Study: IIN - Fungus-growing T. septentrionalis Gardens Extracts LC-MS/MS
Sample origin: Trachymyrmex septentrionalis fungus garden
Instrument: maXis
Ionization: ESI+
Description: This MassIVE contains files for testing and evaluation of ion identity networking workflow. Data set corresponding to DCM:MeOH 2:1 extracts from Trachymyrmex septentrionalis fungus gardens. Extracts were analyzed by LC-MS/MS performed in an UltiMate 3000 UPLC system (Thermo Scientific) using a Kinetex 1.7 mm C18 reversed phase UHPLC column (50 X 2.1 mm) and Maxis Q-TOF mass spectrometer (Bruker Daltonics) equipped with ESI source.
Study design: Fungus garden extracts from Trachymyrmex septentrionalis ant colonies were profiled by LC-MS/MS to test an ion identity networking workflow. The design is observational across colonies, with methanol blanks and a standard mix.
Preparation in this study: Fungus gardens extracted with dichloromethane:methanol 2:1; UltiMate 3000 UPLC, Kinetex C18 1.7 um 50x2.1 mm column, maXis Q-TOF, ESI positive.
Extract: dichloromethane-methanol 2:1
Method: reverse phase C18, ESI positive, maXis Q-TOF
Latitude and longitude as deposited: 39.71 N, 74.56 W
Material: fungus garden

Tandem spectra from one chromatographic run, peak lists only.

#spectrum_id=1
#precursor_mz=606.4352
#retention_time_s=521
mass                  Relative intensity
97.0522               7
150.0937              5
178.0546              6
189.1256              9
190.1230              5
217.1163              13
220.1254              5
231.1590              5
235.1317              6
246.1103              5
258.1432              8
262.1362              6
276.1571              60
281.1482              12
297.1973              6
304.1530              37
322.1639              100
323.1262              6
323.1617              24
388.2810              7
416.2773              13
434.2891              40
435.2359              5
435.2896              7
546.4055              9
547.3959              8
585.3850              6
606.4337              16

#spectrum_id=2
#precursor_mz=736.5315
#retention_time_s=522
mass                  Relative intensity
117.0928              10
121.0854              12
133.1044              11
155.0782              14
159.1065              9
159.1361              7
164.0117              17
182.1935              8
183.1064              9
184.0739              47
218.0887              8
291.1425              8
292.2026              12
318.1019              10
320.1496              12
345.1498              7
368.2361              8
370.2033              9
378.1068              11
389.2404              8
425.0818              9
523.4337              9
573.4946              8
643.4976              8
676.4738              11
679.4326              8
734.4081              8
736.5295              100

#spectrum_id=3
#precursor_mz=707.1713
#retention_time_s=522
mass                  Relative intensity
143.0848              10
149.0337              11
163.1405              9
184.0697              39
184.8911              10
210.0611              12
223.0637              19
224.0640              17
239.2362              10
248.9941              9
269.0066              16
271.0067              10
282.0435              9
283.0455              12
285.0143              14
287.0018              9
299.0591              10
343.0199              20
355.0655              10
356.0687              20
357.0773              16
409.2762              10
430.1711              10
516.2975              8
550.4867              11
565.5129              12
623.5089              9
707.1649              100

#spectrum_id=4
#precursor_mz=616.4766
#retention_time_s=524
mass                  Relative intensity
167.0802              22
169.0803              18
171.1587              31
177.0570              26
177.0842              20
207.1035              29
213.0795              30
222.0487              23
255.0810              30
261.2355              22
269.1407              25
281.1131              18
291.1422              22
304.1874              23
363.1789              20
372.9508              26
427.3010              17
429.1097              16
449.8097              16
451.3553              16
470.0307              16
517.2983              20
540.0118              14
554.4336              21
563.3495              15
613.3614              21
614.4083              32
616.4770              100

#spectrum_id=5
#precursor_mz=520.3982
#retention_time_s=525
mass                  Relative intensity
95.0835               4
145.0242              6
145.1037              4
147.1244              4
149.0973              19
172.1154              6
175.1215              4
190.1227              7
191.1067              26
191.1591              4
192.1174              4
193.1088              5
199.0512              5
200.1104              5
209.1217              10
219.1055              9
232.1299              19
233.1320              5
236.1261              4
250.1431              100
251.1475              25
259.0971              4
278.1397              19
283.8141              4
296.1531              27
408.2738              13
409.2657              6
520.3967              38

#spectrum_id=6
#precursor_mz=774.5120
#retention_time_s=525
mass                  Relative intensity
117.0911              8
118.0797              5
184.0746              30
195.0027              7
279.1362              5
286.1491              5
288.1595              7
305.1803              5
306.1743              11
316.1546              6
321.2477              5
332.1505              5
334.1609              17
378.1946              5
389.2551              6
487.2045              5
601.5292              8
602.3624              8
603.3643              5
606.3956              5
646.4191              5
662.3856              10
696.5095              7
707.3837              6
714.4985              21
715.4940              9
772.4999              23
774.5179              100

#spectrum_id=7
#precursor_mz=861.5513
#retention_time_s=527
mass                  Relative intensity
107.0499              10
149.0590              16
219.1805              9
267.1233              20
269.0029              6
342.1651              9
371.0724              6
375.2588              6
415.1743              100
416.1796              21
471.2415              55
472.2449              31
527.3016              70
528.3087              21
563.2327              17
564.2054              6
581.2381              14
582.2358              7
583.3680              15
585.3857              7
620.3174              12
675.3591              16
676.3455              10
731.4357              10
732.4268              7
800.5273              6
859.5715              6
861.5538              26

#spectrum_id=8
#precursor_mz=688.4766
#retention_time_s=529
mass                  Relative intensity
105.0680              4
233.1150              4
242.1073              4
251.0935              15
262.1462              11
272.1282              3
280.1566              3
290.1379              4
306.1253              5
308.1472              19
367.0396              4
380.2066              3
389.2883              3
404.2022              6
405.2061              5
413.3652              3
516.3314              19
517.3275              7
574.3576              4
576.3660              7
577.3599              9
589.5268              3
626.4329              3
627.4410              6
628.4517              12
629.4533              8
686.4588              12
688.4739              100

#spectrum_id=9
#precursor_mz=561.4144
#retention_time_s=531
mass                  Relative intensity
111.1208              4
117.0332              10
145.0275              30
145.0522              6
146.0268              7
149.0622              13
177.0543              100
178.0573              20

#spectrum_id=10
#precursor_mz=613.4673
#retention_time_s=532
mass                  Relative intensity
125.0240              11
149.0574              59
151.0727              39
167.0658              26
169.0522              39
170.0485              13
175.0900              11
177.0531              25
179.0337              10
179.0770              12
193.0453              25
195.0662              52
196.0683              17
197.0767              14
221.0448              100
222.0533              21
223.0585              53
224.0597              11
239.0532              68
241.0708              63
242.0715              13
243.0751              17
308.2980              11
316.2686              11
327.1996              12
571.2422              19
611.3639              20
611.4304              19

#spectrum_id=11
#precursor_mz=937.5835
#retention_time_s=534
mass                  Relative intensity
163.0612              4
195.0039              8
196.0038              6
277.2101              5
313.2726              5
358.1655              5
406.2079              6
415.1791              7
508.1079              5
528.2952              5
535.2194              5
547.3383              5
547.3741              5
554.2511              12
563.2189              5
602.4341              7
610.2520              5
623.2470              9
641.2787              8
681.3300              5
795.6060              6
848.6551              6
915.5511              5
917.5308              5
920.5065              6
935.5614              8
935.7029              5
937.5950              100

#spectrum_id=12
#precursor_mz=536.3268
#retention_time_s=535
mass                  Relative intensity
147.1151              14
167.0489              12
199.0940              11
215.1087              11
253.0410              73
254.0495              26
259.8058              11
260.8585              9
270.9995              11
282.2710              12
283.2803              8
309.0690              8
309.1012              100
310.1084              16
318.7839              9
319.1508              10
327.1114              8
336.8049              8
363.1635              11
364.2263              12
365.1691              47
366.1776              25
371.0975              9
379.8065              11
408.3203              10
421.2290              18
497.2915              29
533.3332              8
